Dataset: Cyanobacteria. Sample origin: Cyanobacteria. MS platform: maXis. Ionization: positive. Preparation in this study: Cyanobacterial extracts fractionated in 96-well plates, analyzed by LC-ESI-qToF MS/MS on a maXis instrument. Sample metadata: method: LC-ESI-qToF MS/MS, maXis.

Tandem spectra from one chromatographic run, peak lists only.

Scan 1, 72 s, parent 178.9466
ProductMz | Intensity (%)
:-: | :-:
101.0026 | 100
98.9916 | 13
102.0064 | 12
100.0758 | 11
137.9973 | 10
106.9968 | 9
118.0056 | 9
140.0087 | 9
146.0072 | 9
134.0461 | 8

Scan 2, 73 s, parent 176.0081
ProductMz | Intensity (%)
:-: | :-:
106.9997 | 100
97.9947 | 60
136.9996 | 52
146.0057 | 46
137.9988 | 26
116.0051 | 26
101.0011 | 21
148.0002 | 15
158.1197 | 15
159.0111 | 9

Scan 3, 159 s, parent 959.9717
ProductMz | Intensity (%)
:-: | :-:
959.9673 | 100
103.1225 | 12
735.7843 | 10
463.8811 | 9
877.8565 | 9
677.3240 | 9
901.3331 | 9
396.3446 | 8
635.8680 | 8
838.8101 | 8

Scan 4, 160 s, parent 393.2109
ProductMz | Intensity (%)
:-: | :-:
393.2085 | 100
149.0219 | 17
167.0333 | 6
198.1185 | 4
236.9532 | 4
121.0299 | 4
150.0305 | 4
218.0044 | 4
372.9083 | 4
285.1790 | 4

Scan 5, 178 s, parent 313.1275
ProductMz | Intensity (%)
:-: | :-:
313.1255 | 100
311.1471 | 55
236.1265 | 32
209.0767 | 17
213.0717 | 11
237.1249 | 9
155.0359 | 7
311.2344 | 7
270.1540 | 7
311.2098 | 7

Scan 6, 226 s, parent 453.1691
ProductMz | Intensity (%)
:-: | :-:
453.1674 | 100
341.2389 | 3
253.1549 | 3
294.1755 | 3
451.2680 | 3
311.0553 | 3
446.3421 | 3
414.2735 | 3
427.9961 | 3
374.1815 | 3

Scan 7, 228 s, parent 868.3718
ProductMz | Intensity (%)
:-: | :-:
453.1661 | 100
454.1703 | 40
455.1684 | 11
495.4030 | 10
158.9759 | 9
814.2918 | 8
273.1468 | 8
729.2497 | 8
788.0080 | 8
820.3799 | 8

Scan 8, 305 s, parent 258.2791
ProductMz | Intensity (%)
:-: | :-:
258.2791 | 100
239.1608 | 12
202.0511 | 11
119.0825 | 10
185.9381 | 10
214.9296 | 10
174.1416 | 10
179.0688 | 9
222.0159 | 9
256.3036 | 9

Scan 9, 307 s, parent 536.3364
ProductMz | Intensity (%)
:-: | :-:
536.3334 | 100
511.5414 | 6
314.2011 | 5
226.9471 | 5
292.1852 | 4
463.4691 | 4
246.9518 | 4
429.1371 | 4
291.1893 | 4
174.0288 | 4

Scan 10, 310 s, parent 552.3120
ProductMz | Intensity (%)
:-: | :-:
552.3100 | 100
550.3077 | 8
460.0688 | 4
106.9774 | 4
510.8571 | 4
516.7126 | 4
535.2756 | 4
486.8549 | 4
542.2557 | 4
373.3423 | 4

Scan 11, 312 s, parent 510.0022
ProductMz | Intensity (%)
:-: | :-:
496.3383 | 100
286.1804 | 89
482.3278 | 73
197.0953 | 52
268.1687 | 52
251.1392 | 50
269.1514 | 41
379.3541 | 24
464.3160 | 24
179.1409 | 23

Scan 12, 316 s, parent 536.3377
ProductMz | Intensity (%)
:-: | :-:
536.3364 | 100
533.3284 | 1
322.2117 | 1

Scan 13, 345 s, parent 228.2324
ProductMz | Intensity (%)
:-: | :-:
228.2335 | 100
126.0510 | 14
145.9290 | 14
185.1205 | 10
148.0971 | 9
95.0858 | 9
102.0921 | 8
194.1077 | 8
184.9759 | 8
125.0965 | 7

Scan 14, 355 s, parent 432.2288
ProductMz | Intensity (%)
:-: | :-:
432.2273 | 100
109.1000 | 2
319.1705 | 2
298.8742 | 2
239.1027 | 2
119.0917 | 2
265.0848 | 2
355.1501 | 2
371.1533 | 2
413.2980 | 2

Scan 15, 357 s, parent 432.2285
ProductMz | Intensity (%)
:-: | :-:
432.2276 | 100
226.9543 | 4
323.2224 | 3
136.9863 | 2
235.1737 | 2
371.1849 | 2
243.3064 | 2
267.2961 | 2
318.9003 | 2
418.3345 | 2

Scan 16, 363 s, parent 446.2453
ProductMz | Intensity (%)
:-: | :-:
446.2447 | 100
367.1469 | 6
409.4674 | 5
414.0187 | 5
443.3328 | 4
316.0316 | 4
337.1596 | 4
393.3154 | 4
298.2863 | 4
358.8806 | 4

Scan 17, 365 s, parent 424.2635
ProductMz | Intensity (%)
:-: | :-:
392.2357 | 100
393.2394 | 35
424.2646 | 34
394.2331 | 26
197.0706 | 17
395.2444 | 16
214.0990 | 14
199.0706 | 12
196.0897 | 11
129.0678 | 10

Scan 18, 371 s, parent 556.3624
ProductMz | Intensity (%)
:-: | :-:
556.3596 | 100
382.2343 | 28
468.3057 | 17
469.3099 | 8
352.2253 | 4
354.9021 | 4
229.1269 | 3
383.2385 | 3
311.1850 | 3
492.0021 | 3

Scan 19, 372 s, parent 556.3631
ProductMz | Intensity (%)
:-: | :-:
556.3602 | 100
382.2340 | 15
468.3072 | 10
469.3047 | 8
383.2353 | 8
538.3484 | 5
470.3262 | 3
539.3605 | 3
450.2943 | 2
451.3215 | 2

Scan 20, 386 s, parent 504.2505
ProductMz | Intensity (%)
:-: | :-:
504.2473 | 100
155.0669 | 35
178.1064 | 24
323.0544 | 24
458.1635 | 23
375.1913 | 21
381.1928 | 21
121.0673 | 19
243.1172 | 18
297.1393 | 18

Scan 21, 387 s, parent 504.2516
ProductMz | Intensity (%)
:-: | :-:
504.2498 | 100
429.3271 | 23
406.3037 | 21
439.7568 | 21
165.1220 | 20
387.2680 | 19
486.3645 | 18
177.1143 | 18
359.2047 | 18
364.2807 | 17

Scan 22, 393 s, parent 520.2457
ProductMz | Intensity (%)
:-: | :-:
520.2429 | 100
498.4929 | 5
517.3658 | 4
501.0059 | 3
387.1656 | 3
480.4802 | 3
428.8661 | 3
442.4901 | 3
518.3651 | 3
306.8676 | 3

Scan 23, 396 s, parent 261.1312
ProductMz | Intensity (%)
:-: | :-:
261.1308 | 100
259.2798 | 19
258.2791 | 9
259.1145 | 9
259.0803 | 8
259.1652 | 5
231.8916 | 5
195.9588 | 5
179.9621 | 5
217.9159 | 5

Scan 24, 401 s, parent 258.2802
ProductMz | Intensity (%)
:-: | :-:
258.2783 | 100
256.2609 | 13
256.3029 | 11
233.0751 | 8
153.0251 | 7
181.1629 | 7
213.0808 | 7
127.0810 | 7
199.0523 | 6
165.1679 | 6

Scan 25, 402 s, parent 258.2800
ProductMz | Intensity (%)
:-: | :-:
258.2792 | 100
256.2650 | 17
189.1625 | 7
158.1238 | 7
256.2165 | 7
198.9288 | 6
134.0530 | 6
214.9180 | 6
119.0825 | 6
256.2993 | 6

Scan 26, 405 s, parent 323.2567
ProductMz | Intensity (%)
:-: | :-:
323.2565 | 100
321.2390 | 12
155.0780 | 4
285.2664 | 4
194.1635 | 3
321.1938 | 3
295.0911 | 3
214.8890 | 3
312.0777 | 3
308.1558 | 3

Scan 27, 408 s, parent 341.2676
ProductMz | Intensity (%)
:-: | :-:
341.2661 | 100
163.0798 | 5
238.0665 | 5
281.0166 | 4
261.0818 | 4
318.8917 | 4
323.1863 | 4
327.2163 | 4
167.0379 | 4
97.1012 | 4

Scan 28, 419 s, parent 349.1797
ProductMz | Intensity (%)
:-: | :-:
349.1774 | 100
333.2724 | 7
139.0766 | 6
232.9326 | 6
309.2363 | 6
221.1186 | 6
261.0883 | 5
149.0264 | 5
211.1708 | 5
306.2477 | 5

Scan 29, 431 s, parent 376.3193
ProductMz | Intensity (%)
:-: | :-:
376.3203 | 100
319.2347 | 6
147.1182 | 6
346.8801 | 6
242.0819 | 6
291.1321 | 6
225.1113 | 6
139.1096 | 6
297.1875 | 6
291.1966 | 5

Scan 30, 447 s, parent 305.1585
ProductMz | Intensity (%)
:-: | :-:
303.2317 | 100
147.1198 | 17
183.1185 | 15
145.0972 | 14
267.2196 | 13
223.1707 | 11
109.1044 | 10
205.1186 | 10
219.1352 | 9
226.1723 | 9

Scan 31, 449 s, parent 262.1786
ProductMz | Intensity (%)
:-: | :-:
262.1782 | 100
260.2858 | 7
217.9220 | 5
230.1615 | 5
202.9405 | 4
260.2270 | 4
241.0823 | 3
179.9612 | 3
120.0423 | 3
215.0289 | 3

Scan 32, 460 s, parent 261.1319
ProductMz | Intensity (%)
:-: | :-:
261.1299 | 100
259.2822 | 17
259.1156 | 11
258.2773 | 10
259.0852 | 9
215.0202 | 8
101.0871 | 7
103.0779 | 7
258.1028 | 6
249.1165 | 6

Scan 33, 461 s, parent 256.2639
ProductMz | Intensity (%)
:-: | :-:
256.2629 | 100
184.1002 | 2
103.0335 | 2
137.1027 | 2
197.0807 | 2
163.1485 | 2
252.8447 | 1
158.1590 | 1
144.1399 | 1
208.2341 | 1

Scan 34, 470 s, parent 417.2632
ProductMz | Intensity (%)
:-: | :-:
417.2610 | 100
288.9254 | 9
290.9485 | 8
377.1906 | 8
128.9502 | 7
165.0351 | 7
379.2304 | 7
168.1459 | 7
220.9352 | 7
158.9660 | 7

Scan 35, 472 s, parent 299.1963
ProductMz | Intensity (%)
:-: | :-:
299.1946 | 100
255.2364 | 14
297.2378 | 13
107.0908 | 11
200.1040 | 10
238.2247 | 10
220.2198 | 10
265.1624 | 9
259.2776 | 9
282.9094 | 9

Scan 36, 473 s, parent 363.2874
ProductMz | Intensity (%)
:-: | :-:
363.2852 | 100
226.9542 | 30
361.2582 | 11
361.1632 | 9
158.9669 | 9
324.1248 | 9
361.2206 | 8
261.2396 | 8
246.9240 | 7
264.0716 | 7

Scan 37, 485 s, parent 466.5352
ProductMz | Intensity (%)
:-: | :-:
466.5333 | 100
463.7786 | 10
463.3007 | 10
464.3018 | 7
362.9372 | 6
327.9301 | 6
464.7845 | 6
312.2288 | 5
411.2288 | 5
166.0901 | 5

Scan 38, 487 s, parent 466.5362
ProductMz | Intensity (%)
:-: | :-:
466.5319 | 100
463.2965 | 14
435.9839 | 8
463.7852 | 8
308.9950 | 6
295.0946 | 6
170.9993 | 6
367.2498 | 6
202.0797 | 6
334.1040 | 6

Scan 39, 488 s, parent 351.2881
ProductMz | Intensity (%)
:-: | :-:
351.2875 | 100
349.1830 | 52
281.9049 | 11
123.1168 | 9
181.8577 | 9
218.1808 | 9
338.3408 | 9
289.7480 | 9
348.2935 | 9
149.0945 | 8

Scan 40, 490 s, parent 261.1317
ProductMz | Intensity (%)
:-: | :-:
261.1310 | 100
259.2821 | 15
259.0809 | 13
259.1172 | 9
232.1133 | 8
208.1394 | 8
227.9178 | 7
258.2718 | 7
87.1004 | 7
230.1496 | 7

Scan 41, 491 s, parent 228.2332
ProductMz | Intensity (%)
:-: | :-:
228.2313 | 100
186.9527 | 20
145.9297 | 8
142.9930 | 7
167.0740 | 7
195.0464 | 7
193.1886 | 7
135.0782 | 7
155.8796 | 6
139.0321 | 6

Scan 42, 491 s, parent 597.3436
ProductMz | Intensity (%)
:-: | :-:
597.3394 | 100
595.3790 | 21
595.1819 | 10
225.1051 | 9
527.2579 | 9
251.1356 | 9
579.0753 | 8
553.8486 | 8
177.1011 | 8
283.2599 | 8

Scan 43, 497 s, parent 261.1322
ProductMz | Intensity (%)
:-: | :-:
261.1313 | 100
259.0774 | 13
259.1111 | 9
171.0617 | 8
217.8869 | 8
203.2328 | 7
238.1618 | 7
180.9436 | 7
259.2786 | 7
184.0246 | 6

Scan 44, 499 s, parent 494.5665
ProductMz | Intensity (%)
:-: | :-:
494.5648 | 100
226.9483 | 14
288.9224 | 9
324.1927 | 7
492.3193 | 7
318.1934 | 7
362.9298 | 7
137.0771 | 6
172.1124 | 6
177.0905 | 6

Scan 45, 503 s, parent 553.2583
ProductMz | Intensity (%)
:-: | :-:
553.2551 | 100
551.3608 | 17
412.1898 | 3
486.8685 | 3
519.4401 | 3
387.2600 | 3
402.8089 | 3
173.0771 | 3
510.8125 | 3
158.9634 | 3

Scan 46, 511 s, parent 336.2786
ProductMz | Intensity (%)
:-: | :-:
336.2736 | 100
178.1240 | 33
187.1331 | 29
68.0817 | 21
178.9838 | 20
170.1726 | 19
224.1535 | 18
263.2118 | 18
291.8929 | 16
320.1773 | 16

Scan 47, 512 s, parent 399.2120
ProductMz | Intensity (%)
:-: | :-:
399.2106 | 100
281.2178 | 12
367.6693 | 10
299.2214 | 8
91.0598 | 8
355.7654 | 8
345.7760 | 8
357.1368 | 7
279.1956 | 6
297.2132 | 6

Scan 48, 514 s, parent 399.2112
ProductMz | Intensity (%)
:-: | :-:
399.2143 | 100
339.2786 | 12
397.2863 | 11
355.2491 | 10
168.0968 | 9
279.2047 | 8
281.2227 | 8
198.9571 | 8
119.0045 | 7
193.9251 | 7

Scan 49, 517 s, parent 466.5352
ProductMz | Intensity (%)
:-: | :-:
466.5336 | 100
463.7716 | 12
464.3009 | 8
463.2859 | 6
330.9286 | 5
299.2527 | 4
260.9211 | 4
442.8088 | 4
277.0042 | 3
335.2544 | 3

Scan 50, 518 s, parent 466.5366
ProductMz | Intensity (%)
:-: | :-:
466.5338 | 100
464.7851 | 5
463.7681 | 5
463.2765 | 4
154.0907 | 3
163.0773 | 3
129.0699 | 3
328.8209 | 3
242.2904 | 3
400.8860 | 3

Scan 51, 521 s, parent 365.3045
ProductMz | Intensity (%)
:-: | :-:
365.3011 | 100
363.1628 | 25
226.9500 | 24
158.9624 | 13
363.2554 | 10
226.0974 | 8
313.2107 | 8
353.8047 | 8
290.1647 | 7
337.2214 | 7

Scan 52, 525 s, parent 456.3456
ProductMz | Intensity (%)
:-: | :-:
456.3453 | 100
424.3354 | 12
415.2585 | 11
426.3462 | 10
283.1225 | 8
454.3457 | 8
201.9750 | 7
134.0586 | 7
370.3187 | 7
368.9832 | 7

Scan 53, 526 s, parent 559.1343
ProductMz | Intensity (%)
:-: | :-:
559.1290 | 100
301.2101 | 39
288.9236 | 17
302.2168 | 17
419.2589 | 11
492.1482 | 11
317.1930 | 11
539.3129 | 9
177.1090 | 9
356.0845 | 9

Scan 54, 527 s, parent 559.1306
ProductMz | Intensity (%)
:-: | :-:
559.1296 | 100
301.2094 | 33
556.3458 | 15
352.1593 | 13
447.2253 | 12
557.3560 | 11
506.2436 | 10
142.1634 | 10
305.1966 | 10
424.8929 | 9

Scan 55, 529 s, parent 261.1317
ProductMz | Intensity (%)
:-: | :-:
261.1306 | 100
258.2770 | 13
259.2850 | 10
133.0618 | 9
259.0760 | 9
259.1119 | 8
214.1167 | 7
162.9757 | 7
216.9890 | 7
142.0165 | 6

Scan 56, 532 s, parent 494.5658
ProductMz | Intensity (%)
:-: | :-:
494.5659 | 100
288.9219 | 14
226.9583 | 6
357.9233 | 5
270.2456 | 4
491.3715 | 4
158.9659 | 4
250.1461 | 4
465.8547 | 4
428.2268 | 4

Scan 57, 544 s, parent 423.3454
ProductMz | Intensity (%)
:-: | :-:
423.3453 | 100
383.2095 | 11
177.9630 | 10
288.9203 | 9
127.1104 | 8
184.8842 | 8
220.9368 | 8
306.1817 | 8
226.9513 | 8
288.9660 | 7

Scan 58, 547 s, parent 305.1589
ProductMz | Intensity (%)
:-: | :-:
305.1575 | 100
303.1036 | 25
235.1242 | 8
272.1661 | 8
285.1790 | 6
139.9887 | 6
266.9088 | 6
280.9065 | 6
236.9869 | 5
291.1928 | 5

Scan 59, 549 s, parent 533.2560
ProductMz | Intensity (%)
:-: | :-:
533.2536 | 100
474.2413 | 12
505.2624 | 12
460.2265 | 10
461.2290 | 10
531.3944 | 7
506.2554 | 7
226.9632 | 7
446.2400 | 7
462.2717 | 6

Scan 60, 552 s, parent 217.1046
ProductMz | Intensity (%)
:-: | :-:
217.1039 | 100
215.1198 | 16
178.0507 | 9
215.0972 | 8
117.0801 | 7
191.0893 | 7
215.1461 | 7
181.0589 | 7
193.0006 | 6
197.0166 | 6

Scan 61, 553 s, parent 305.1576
ProductMz | Intensity (%)
:-: | :-:
305.1592 | 100
203.9285 | 9
197.1058 | 9
256.8670 | 8
151.0376 | 8
224.9140 | 8
299.8900 | 8
123.0417 | 7
224.8662 | 7
113.0580 | 7

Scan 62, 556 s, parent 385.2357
ProductMz | Intensity (%)
:-: | :-:
385.2341 | 100
367.3346 | 19
382.4372 | 12
207.1700 | 10
196.9551 | 9
322.8326 | 9
301.2876 | 9
316.2368 | 9
368.3499 | 9
360.9837 | 8

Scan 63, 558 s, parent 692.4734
ProductMz | Intensity (%)
:-: | :-:
692.4695 | 100
226.9506 | 10
519.3246 | 7
385.2294 | 7
283.2600 | 5
407.3196 | 5
689.3941 | 5
572.7614 | 5
288.9221 | 4
486.8822 | 4

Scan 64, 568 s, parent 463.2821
ProductMz | Intensity (%)
:-: | :-:
463.2800 | 100
276.1605 | 22
461.1035 | 20
218.1252 | 19
460.2876 | 18
461.2941 | 18
397.2289 | 18
226.9485 | 18
242.2963 | 18
244.1393 | 17

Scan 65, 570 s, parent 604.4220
ProductMz | Intensity (%)
:-: | :-:
604.4175 | 100
401.9406 | 7
400.9079 | 6
261.1055 | 6
257.1188 | 6
468.3275 | 6
249.1553 | 6
573.3369 | 5
149.0627 | 5
263.1309 | 5

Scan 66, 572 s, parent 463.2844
ProductMz | Intensity (%)
:-: | :-:
313.6754 | 100
381.3682 | 88
188.9024 | 84
399.2613 | 83
81.0570 | 79
379.1599 | 74
393.3026 | 74
421.3391 | 72
125.0965 | 71
192.1274 | 69

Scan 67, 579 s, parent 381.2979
ProductMz | Intensity (%)
:-: | :-:
381.2968 | 100
379.1940 | 17
101.0071 | 10
293.7659 | 9
227.9596 | 9
315.2278 | 9
369.0098 | 8
323.8522 | 7
133.1076 | 7
147.1324 | 7

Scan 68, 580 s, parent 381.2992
ProductMz | Intensity (%)
:-: | :-:
381.2961 | 100
370.3107 | 5
52.0124 | 5
379.3081 | 4
204.0278 | 4
376.1820 | 4
314.8437 | 4
112.1287 | 3
188.0937 | 3
238.1064 | 3

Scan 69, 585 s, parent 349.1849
ProductMz | Intensity (%)
:-: | :-:
349.1844 | 100
347.1646 | 12
217.0302 | 8
216.0286 | 8
318.1653 | 8
149.0241 | 7
219.8835 | 6
334.8759 | 6
333.2110 | 6
347.6664 | 6

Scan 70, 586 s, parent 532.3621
ProductMz | Intensity (%)
:-: | :-:
532.3595 | 100
529.3185 | 10
529.8075 | 8
529.2652 | 7
330.9142 | 7
329.2449 | 6
529.4048 | 5
496.3034 | 5
133.0895 | 5
402.2984 | 5

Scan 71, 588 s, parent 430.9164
ProductMz | Intensity (%)
:-: | :-:
226.9508 | 100
429.3154 | 26
227.9586 | 18
158.9616 | 14
146.9829 | 11
184.8883 | 11
416.2578 | 11
346.8798 | 10
178.1036 | 10
231.0925 | 10

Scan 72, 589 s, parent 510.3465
ProductMz | Intensity (%)
:-: | :-:
508.5810 | 100
510.3439 | 30
507.3335 | 13
507.5614 | 8
507.2914 | 7
442.8508 | 7
186.9928 | 6
276.1569 | 6
493.3191 | 5
90.9725 | 5

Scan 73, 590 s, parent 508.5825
ProductMz | Intensity (%)
:-: | :-:
508.5814 | 100
254.1407 | 18
188.1076 | 10
449.3959 | 9
297.3141 | 9
461.2954 | 8
408.2398 | 8
441.2983 | 8
499.3514 | 8
133.0847 | 8

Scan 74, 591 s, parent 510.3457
ProductMz | Intensity (%)
:-: | :-:
508.5805 | 100
510.3462 | 53
507.3286 | 34
507.7981 | 19
508.3234 | 15
446.2039 | 11
289.1726 | 11
493.5538 | 10
205.1926 | 10
444.8764 | 10

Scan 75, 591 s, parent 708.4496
ProductMz | Intensity (%)
:-: | :-:
708.4484 | 100
519.3306 | 27
493.3124 | 26
494.3216 | 15
520.3329 | 10
294.9410 | 10
526.8425 | 9
600.7499 | 9
216.1427 | 8
423.2133 | 8

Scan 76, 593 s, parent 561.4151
ProductMz | Intensity (%)
:-: | :-:
561.4111 | 100
383.3110 | 9
339.2826 | 9
381.3006 | 8
553.3244 | 8
558.5519 | 8
442.8721 | 8
457.1077 | 8
559.5571 | 8
245.1138 | 7

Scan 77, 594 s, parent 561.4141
ProductMz | Intensity (%)
:-: | :-:
561.4095 | 100
381.3169 | 17
245.1155 | 14
498.4825 | 9
145.0974 | 9
375.3376 | 8
133.0802 | 8
294.9682 | 8
362.9185 | 8
559.3899 | 8

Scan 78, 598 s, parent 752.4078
ProductMz | Intensity (%)
:-: | :-:
709.3755 | 100
711.3808 | 41
710.3745 | 30
712.3776 | 24
228.9641 | 15
226.9529 | 13
471.3037 | 12
196.9602 | 11
447.9028 | 11
594.7050 | 10

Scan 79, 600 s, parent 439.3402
ProductMz | Intensity (%)
:-: | :-:
439.3378 | 100
437.2336 | 60
226.9512 | 10
371.1589 | 9
437.3228 | 8
341.8164 | 7
346.7944 | 7
395.3702 | 7
315.1050 | 7
406.2034 | 6

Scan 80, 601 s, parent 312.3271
ProductMz | Intensity (%)
:-: | :-:
312.3249 | 100
310.1344 | 7
249.2558 | 4
252.8222 | 4
184.8649 | 3
135.1404 | 3
269.0229 | 3
135.0502 | 3
275.1916 | 3
215.9140 | 3

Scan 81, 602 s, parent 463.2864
ProductMz | Intensity (%)
:-: | :-:
463.2932 | 100
226.9539 | 56
389.3146 | 51
460.2864 | 48
311.2831 | 47
397.2358 | 45
393.2094 | 43
314.8362 | 42
134.0990 | 41
110.0185 | 40

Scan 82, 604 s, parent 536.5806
ProductMz | Intensity (%)
:-: | :-:
495.2988 | 100
496.3019 | 49
536.5833 | 31
497.3047 | 19
318.7935 | 12
495.1949 | 12
265.9661 | 10
184.8868 | 9
343.0796 | 9
523.7128 | 9

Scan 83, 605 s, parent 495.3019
ProductMz | Intensity (%)
:-: | :-:
495.3022 | 100
226.9522 | 9
158.9618 | 6
362.9232 | 5
492.5486 | 4
155.1873 | 3
489.0060 | 3
492.4801 | 2
493.2268 | 2
478.5048 | 2

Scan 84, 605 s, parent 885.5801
ProductMz | Intensity (%)
:-: | :-:
495.2995 | 100
413.2667 | 44
496.3035 | 43
494.5615 | 27
495.5672 | 17
414.2675 | 13
885.5720 | 11
497.3044 | 10
415.2705 | 9
226.9518 | 8

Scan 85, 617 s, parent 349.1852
ProductMz | Intensity (%)
:-: | :-:
349.1827 | 100
347.1253 | 11
221.9779 | 5
240.2706 | 4
273.2806 | 4
142.9668 | 4
347.2137 | 4
236.9280 | 4
133.0871 | 4
154.9988 | 4

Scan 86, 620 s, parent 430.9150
ProductMz | Intensity (%)
:-: | :-:
226.9510 | 100
429.3209 | 18
362.9279 | 10
427.2704 | 10
158.9634 | 9
429.2243 | 7
227.9529 | 6
252.8772 | 6
320.8642 | 6
415.2533 | 6

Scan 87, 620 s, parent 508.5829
ProductMz | Intensity (%)
:-: | :-:
508.5800 | 100
226.9483 | 10
306.8914 | 8
284.3396 | 7
437.2353 | 6
243.1233 | 5
262.7957 | 5
505.3910 | 5
488.4556 | 5
505.3238 | 5

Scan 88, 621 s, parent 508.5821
ProductMz | Intensity (%)
:-: | :-:
508.5789 | 100
270.3188 | 10
506.5784 | 7
252.8826 | 6
331.0478 | 6
374.8742 | 6
393.2203 | 6
439.2644 | 6
306.8957 | 6
370.1884 | 6

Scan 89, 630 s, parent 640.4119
ProductMz | Intensity (%)
:-: | :-:
640.4100 | 100
226.9514 | 34
283.2610 | 32
637.3904 | 30
295.1937 | 26
403.3206 | 24
570.3867 | 23
175.0070 | 21
362.9259 | 20
638.5252 | 20

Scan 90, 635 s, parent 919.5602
ProductMz | Intensity (%)
:-: | :-:
226.9530 | 100
477.2629 | 74
441.2971 | 65
919.5541 | 64
563.2640 | 56
430.9169 | 49
468.8543 | 47
770.8849 | 47
486.9090 | 44
789.9911 | 43

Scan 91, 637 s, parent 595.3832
ProductMz | Intensity (%)
:-: | :-:
595.3806 | 100
525.2850 | 27
226.9503 | 21
252.8712 | 19
456.8348 | 19
592.3633 | 18
362.9147 | 18
457.8567 | 17
593.3088 | 16
294.9391 | 15

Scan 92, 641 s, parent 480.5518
ProductMz | Intensity (%)
:-: | :-:
480.5492 | 100
441.2957 | 44
442.3033 | 11
344.2858 | 8
461.2820 | 8
133.0892 | 8
408.6656 | 7
386.8956 | 7
197.1559 | 7
125.1277 | 6

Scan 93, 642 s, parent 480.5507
ProductMz | Intensity (%)
:-: | :-:
480.5484 | 100
441.2969 | 35
442.3009 | 6
200.9552 | 5
447.9625 | 5
315.1581 | 4
253.1360 | 4
477.2642 | 4
155.1003 | 4
202.8982 | 4

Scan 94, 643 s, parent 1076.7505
ProductMz | Intensity (%)
:-: | :-:
951.5654 | 100
765.4382 | 52
763.4268 | 50
667.2910 | 45
583.2400 | 43
226.9508 | 36
821.4271 | 35
737.3676 | 32
797.4279 | 30
665.3585 | 27

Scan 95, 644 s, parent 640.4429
ProductMz | Intensity (%)
:-: | :-:
640.4385 | 100
569.3190 | 21
226.9473 | 15
637.3739 | 12
265.9610 | 11
638.3975 | 10
473.9579 | 9
366.9836 | 9
608.3550 | 9
118.0989 | 8

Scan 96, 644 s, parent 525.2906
ProductMz | Intensity (%)
:-: | :-:
525.2887 | 100
522.5974 | 58
523.6020 | 48
320.8635 | 25
184.8889 | 15
271.2876 | 14
522.3231 | 12
304.0859 | 11
297.1981 | 10
320.0642 | 9

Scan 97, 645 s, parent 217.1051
ProductMz | Intensity (%)
:-: | :-:
217.1054 | 100
215.1276 | 11
122.0965 | 6
187.1345 | 6
158.1716 | 5

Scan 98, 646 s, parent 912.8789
ProductMz | Intensity (%)
:-: | :-:
494.5642 | 100
495.5687 | 33
226.9583 | 27
909.5472 | 13
909.5945 | 12
504.2401 | 11
538.7819 | 11
158.9625 | 10
500.5331 | 9
574.9258 | 9

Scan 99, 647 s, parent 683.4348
ProductMz | Intensity (%)
:-: | :-:
683.4352 | 100
226.9517 | 20
345.9133 | 12
136.1096 | 11
334.2097 | 11
263.1325 | 10
174.9966 | 10
399.2663 | 10
160.0495 | 10
317.2500 | 10

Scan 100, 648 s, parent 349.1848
ProductMz | Intensity (%)
:-: | :-:
349.1833 | 100
347.1769 | 12
347.2177 | 8
342.0010 | 6
347.1383 | 6

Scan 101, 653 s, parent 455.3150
ProductMz | Intensity (%)
:-: | :-:
455.3124 | 100
413.2620 | 3
453.2845 | 3
453.2103 | 2
329.1551 | 2
452.8140 | 2
216.9212 | 2
326.8788 | 2
238.1067 | 2
421.7649 | 2

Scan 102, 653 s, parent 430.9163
ProductMz | Intensity (%)
:-: | :-:
226.9503 | 100
158.9617 | 43
429.3167 | 31
149.0257 | 14
429.2666 | 14
252.8669 | 12
156.9848 | 10
247.8693 | 10
285.1926 | 10
343.1646 | 9

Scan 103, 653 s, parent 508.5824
ProductMz | Intensity (%)
:-: | :-:
508.5803 | 100
172.8626 | 6
506.5643 | 5
226.9445 | 5
388.3381 | 5
433.2455 | 5
441.2959 | 5
129.0565 | 5
184.8869 | 5
270.2489 | 5

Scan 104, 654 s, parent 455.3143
ProductMz | Intensity (%)
:-: | :-:
455.3148 | 100
453.2867 | 3
184.8889 | 3
175.0177 | 3
252.8750 | 2
244.0771 | 2
320.8622 | 2
452.8189 | 2
371.1392 | 2
436.4522 | 2

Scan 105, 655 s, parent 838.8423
ProductMz | Intensity (%)
:-: | :-:
226.9503 | 100
565.2395 | 33
566.8874 | 29
702.8638 | 24
838.8431 | 24
158.9620 | 20
634.8717 | 17
770.8284 | 16
430.9143 | 14
498.9076 | 14

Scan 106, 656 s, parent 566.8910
ProductMz | Intensity (%)
:-: | :-:
226.9510 | 100
362.9268 | 84
430.9147 | 66
294.9398 | 25
158.9630 | 19
565.3568 | 16
455.3135 | 16
565.3256 | 15
363.9272 | 10
498.8992 | 9

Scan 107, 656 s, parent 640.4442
ProductMz | Intensity (%)
:-: | :-:
640.4457 | 100
570.3162 | 27
638.6821 | 18
480.0736 | 17
365.1785 | 16
233.0546 | 16
235.1039 | 15
451.2212 | 14
638.4783 | 14
197.9818 | 14

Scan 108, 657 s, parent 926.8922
ProductMz | Intensity (%)
:-: | :-:
494.5647 | 100
226.9488 | 55
495.5642 | 39
496.5760 | 20
796.7703 | 13
494.5156 | 11
508.6198 | 10
508.5537 | 9
404.2212 | 9
650.1408 | 9

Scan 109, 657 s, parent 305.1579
ProductMz | Intensity (%)
:-: | :-:
305.1565 | 100
303.1451 | 11
181.9278 | 9
236.1304 | 8
260.8927 | 8
237.9904 | 6
303.0982 | 5

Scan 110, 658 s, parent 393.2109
ProductMz | Intensity (%)
:-: | :-:
393.2101 | 100
256.9550 | 14
226.9532 | 13
158.9631 | 11
362.1953 | 10
391.1953 | 10
261.1307 | 8
373.3628 | 8
149.0182 | 7
349.2345 | 7

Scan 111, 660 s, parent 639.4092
ProductMz | Intensity (%)
:-: | :-:
639.4033 | 100
569.3123 | 15
226.9476 | 10
362.9278 | 9
469.9212 | 8
637.3784 | 8
430.9141 | 7
265.9629 | 7
272.2029 | 6
401.9377 | 6

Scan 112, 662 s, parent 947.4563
ProductMz | Intensity (%)
:-: | :-:
947.4529 | 100
226.9517 | 13
944.6738 | 10
430.9145 | 9
455.3115 | 9
200.9513 | 8
515.8783 | 7
172.1155 | 7
362.9368 | 6
378.9176 | 6

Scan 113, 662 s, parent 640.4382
ProductMz | Intensity (%)
:-: | :-:
286.8899 | 100
637.4344 | 90
472.8973 | 86
226.9510 | 83
400.0470 | 79
301.1675 | 78
637.9742 | 78
339.2430 | 73
165.0152 | 70
380.4261 | 70

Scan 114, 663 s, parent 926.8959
ProductMz | Intensity (%)
:-: | :-:
494.5660 | 100
495.5717 | 53
226.9525 | 21
519.4147 | 13
923.0191 | 12
456.8437 | 11
923.0829 | 11
184.8889 | 11
583.9001 | 11
508.5825 | 10

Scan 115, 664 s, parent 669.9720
ProductMz | Intensity (%)
:-: | :-:
362.9284 | 100
226.9532 | 99
668.4110 | 40
634.8607 | 36
228.9601 | 34
430.9124 | 34
649.4661 | 31
417.3019 | 30
158.9648 | 29
160.9776 | 27

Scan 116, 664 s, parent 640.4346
ProductMz | Intensity (%)
:-: | :-:
211.1164 | 100
226.9506 | 88
216.9278 | 77
510.8589 | 77
638.6275 | 77
106.9510 | 75
108.0798 | 74
122.0967 | 74
337.1418 | 74
432.9222 | 74

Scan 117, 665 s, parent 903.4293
ProductMz | Intensity (%)
:-: | :-:
903.4263 | 100
226.9517 | 10
770.8511 | 6
634.8709 | 3
498.8909 | 3
566.8879 | 3
702.8691 | 2
430.9173 | 2
362.9246 | 2
734.8209 | 2

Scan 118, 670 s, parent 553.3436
ProductMz | Intensity (%)
:-: | :-:
497.2790 | 100
498.2817 | 38
551.3566 | 18
499.2843 | 9
550.6246 | 6
226.9567 | 4
553.3486 | 4
551.6313 | 3
550.5793 | 3
